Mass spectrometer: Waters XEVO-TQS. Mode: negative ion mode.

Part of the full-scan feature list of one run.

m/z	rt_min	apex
208.949	11.66	1.7e6
117.275	11.66	1.7e6
258.434	11.66	1.6e6
175.084	11.66	1.3e6
194.545	11.66	1.2e6
198.835	11.66	1.1e6
232.571	11.66	7.7e5
196.466	11.66	7.2e5
197.042	11.66	6.7e5
195.186	11.66	5.2e5
194.738	11.70	1.7e6
166.698	11.70	1.1e6
173.932	11.70	1.1e6
233.084	11.70	1.1e6
190.576	11.70	7.8e5
208.821	11.74	1.3e6
154.982	11.74	1.1e6
232.828	11.74	1.1e6
173.356	11.74	7.7e5
118.619	11.74	7.1e5
154.790	11.79	1.9e6
140.898	11.79	1.7e6
216.759	11.79	1.5e6
154.854	11.79	1.4e6
197.234	11.79	9.7e5
119.003	11.79	6.6e5
197.298	11.79	5.6e5
116.699	11.83	2.6e6
95.124	11.83	2.3e6
116.634	11.83	1.8e6
175.212	11.83	1.3e6
155.302	11.83	1.0e6
194.481	11.83	8.8e5
157.159	11.83	7.8e5
164.009	11.83	5.4e5
156.839	11.83	4.6e5
256.961	11.83	4.5e5
174.700	11.88	1.4e6
196.658	11.88	1.4e6
292.618	11.88	1.1e6
72.844	11.88	1.0e6
132.896	11.88	9.0e5
164.841	11.88	8.1e5
174.636	11.88	7.6e5
166.442	11.88	6.1e5
217.079	11.92	1.7e6
336.851	11.92	8.5e5
175.276	11.92	7.0e5
336.723	11.92	7.0e5
136.993	11.92	5.0e5
337.107	11.92	4.8e5
179.117	11.92	4.1e5
173.164	11.96	2.8e6
154.534	11.96	1.2e6
195.122	11.96	9.4e5
119.195	11.96	8.8e5
197.170	11.96	8.7e5
196.850	11.96	6.8e5
194.417	11.96	6.4e5
195.250	11.96	5.5e5
96.212	11.96	4.7e5
155.238	12.01	1.1e6
195.058	12.01	1.1e6
190.704	12.01	9.7e5
256.513	12.01	6.6e5
117.083	12.05	3.6e6
116.955	12.05	3.4e6
194.866	12.05	1.9e6
95.252	12.05	1.7e6
157.095	12.05	1.1e6
174.892	12.05	1.0e6
174.572	12.05	8.1e5
106.071	12.05	6.1e5
258.626	12.05	4.2e5
116.827	12.10	2.5e6
167.082	12.10	2.3e6
258.882	12.10	1.1e6
174.764	12.10	1.0e6
118.939	12.10	9.7e5
67.658	12.10	9.6e5
132.832	12.10	7.5e5
256.897	12.10	6.9e5
178.733	12.10	5.9e5
196.530	12.10	5.0e5
172.843	12.14	3.0e6
140.642	12.14	1.1e6
190.832	12.14	7.8e5
217.336	12.14	7.4e5
336.659	12.14	6.8e5
257.025	12.14	5.6e5
116.763	12.18	3.2e6
116.891	12.18	3.0e6
95.059	12.18	2.3e6
117.275	12.18	1.9e6
216.823	12.18	1.6e6
232.892	12.18	1.5e6
155.046	12.18	1.5e6
116.699	12.18	1.3e6
196.722	12.18	1.0e6
197.042	12.18	8.1e5
